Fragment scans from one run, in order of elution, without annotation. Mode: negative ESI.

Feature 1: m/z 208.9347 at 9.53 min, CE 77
mz:52.707 int:931
mz:56.587 int:1000
mz:84.726 int:930
mz:85.538 int:879

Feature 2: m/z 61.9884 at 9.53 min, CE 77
mz:45.994 int:65
mz:61.988 int:1000

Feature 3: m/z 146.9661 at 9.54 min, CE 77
mz:45.994 int:42
mz:61.988 int:1000

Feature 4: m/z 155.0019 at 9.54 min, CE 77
mz:63.783 int:1000

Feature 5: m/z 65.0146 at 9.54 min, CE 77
mz:50.671 int:84
mz:65.015 int:1000

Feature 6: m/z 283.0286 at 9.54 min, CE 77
mz:59.014 int:1000
mz:83.896 int:300
mz:201.026 int:623

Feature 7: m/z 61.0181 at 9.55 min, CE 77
mz:61.018 int:1000

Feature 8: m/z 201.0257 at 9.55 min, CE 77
mz:59.014 int:1000
mz:91.088 int:16
mz:157.036 int:59
mz:201.026 int:61

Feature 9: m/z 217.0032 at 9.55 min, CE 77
mz:51.125 int:21
mz:57.537 int:24
mz:59.014 int:1000
mz:60.837 int:23
mz:63.703 int:25
mz:174.993 int:334
mz:209.535 int:26
mz:217.004 int:59

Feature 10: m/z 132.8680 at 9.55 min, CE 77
mz:40.557 int:30
mz:51.367 int:29
mz:90.914 int:27
mz:94.307 int:31
mz:117.165 int:28
mz:132.868 int:1000

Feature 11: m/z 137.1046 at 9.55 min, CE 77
mz:100.125 int:122
mz:137.105 int:1000

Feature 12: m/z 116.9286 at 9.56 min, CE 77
mz:73.030 int:41
mz:99.030 int:41
mz:99.926 int:409
mz:116.929 int:1000

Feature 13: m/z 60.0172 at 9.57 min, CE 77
mz:60.017 int:1000

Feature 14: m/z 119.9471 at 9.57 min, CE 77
mz:61.988 int:1000
mz:67.515 int:63
mz:86.769 int:72
mz:95.221 int:74
mz:112.454 int:66

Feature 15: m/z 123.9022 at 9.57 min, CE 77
mz:42.704 int:75
mz:49.715 int:73
mz:52.544 int:79
mz:52.969 int:85
mz:56.145 int:74
mz:57.796 int:87
mz:58.479 int:72
mz:82.912 int:66
mz:83.606 int:65
mz:123.902 int:1000

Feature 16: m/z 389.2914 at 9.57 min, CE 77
mz:57.736 int:820
mz:60.107 int:781
mz:85.280 int:854
mz:88.434 int:795
mz:156.350 int:1000

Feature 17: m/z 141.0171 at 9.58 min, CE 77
mz:59.014 int:1000

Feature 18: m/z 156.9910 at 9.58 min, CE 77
mz:57.987 int:36
mz:59.014 int:1000
mz:153.880 int:41

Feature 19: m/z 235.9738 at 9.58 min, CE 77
mz:59.014 int:1000
mz:82.367 int:184
mz:147.631 int:159
mz:166.348 int:188

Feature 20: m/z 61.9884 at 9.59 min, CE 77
mz:45.994 int:63
mz:61.988 int:1000

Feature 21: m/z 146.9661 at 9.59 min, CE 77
mz:45.994 int:47
mz:61.988 int:1000

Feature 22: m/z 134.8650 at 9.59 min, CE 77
mz:44.042 int:34
mz:62.090 int:32
mz:99.926 int:75
mz:124.912 int:34
mz:134.866 int:1000

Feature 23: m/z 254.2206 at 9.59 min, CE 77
mz:59.923 int:585
mz:108.055 int:503
mz:111.127 int:439
mz:254.223 int:1000

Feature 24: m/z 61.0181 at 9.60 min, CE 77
mz:61.018 int:1000

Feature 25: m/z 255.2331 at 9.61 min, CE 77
mz:154.947 int:27
mz:255.233 int:1000

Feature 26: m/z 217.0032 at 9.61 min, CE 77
mz:59.014 int:1000
mz:174.993 int:289
mz:191.989 int:28
mz:217.004 int:57

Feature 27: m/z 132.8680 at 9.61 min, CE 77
mz:41.182 int:40
mz:41.531 int:45
mz:47.114 int:47
mz:58.123 int:44
mz:67.560 int:37
mz:111.394 int:38
mz:132.868 int:1000

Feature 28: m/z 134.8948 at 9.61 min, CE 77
mz:94.887 int:72
mz:99.926 int:134
mz:134.895 int:1000

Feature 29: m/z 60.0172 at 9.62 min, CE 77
mz:60.017 int:1000

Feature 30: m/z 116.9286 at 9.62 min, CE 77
mz:41.045 int:31
mz:71.051 int:43
mz:73.030 int:69
mz:99.926 int:323
mz:116.929 int:1000

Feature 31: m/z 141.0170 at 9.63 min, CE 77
mz:59.014 int:1000

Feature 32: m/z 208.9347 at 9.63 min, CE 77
mz:83.464 int:914
mz:141.065 int:1000

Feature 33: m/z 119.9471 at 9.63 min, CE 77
mz:40.617 int:68
mz:57.104 int:73
mz:61.988 int:1000
mz:102.407 int:83

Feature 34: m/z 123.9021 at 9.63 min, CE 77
mz:84.055 int:69
mz:94.031 int:94
mz:123.902 int:1000

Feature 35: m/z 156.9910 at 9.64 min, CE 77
mz:59.014 int:1000
mz:140.057 int:40

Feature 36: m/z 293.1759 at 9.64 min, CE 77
mz:95.009 int:71
mz:220.146 int:515
mz:221.155 int:1000
mz:236.106 int:559

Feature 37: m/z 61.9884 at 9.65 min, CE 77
mz:45.993 int:63
mz:61.988 int:1000

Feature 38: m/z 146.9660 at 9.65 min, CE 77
mz:45.993 int:40
mz:61.988 int:1000

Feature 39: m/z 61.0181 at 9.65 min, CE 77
mz:61.018 int:1000

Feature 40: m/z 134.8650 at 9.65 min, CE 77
mz:75.950 int:31
mz:99.926 int:84
mz:134.866 int:1000

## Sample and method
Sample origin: Escherichia coli
Instrument: Thermo Orbitrap Exploris 240
Dose: 4x MIC
Time: 2 h
Strain: clinical isolate
Material: bacterial cell pellet
Dataset: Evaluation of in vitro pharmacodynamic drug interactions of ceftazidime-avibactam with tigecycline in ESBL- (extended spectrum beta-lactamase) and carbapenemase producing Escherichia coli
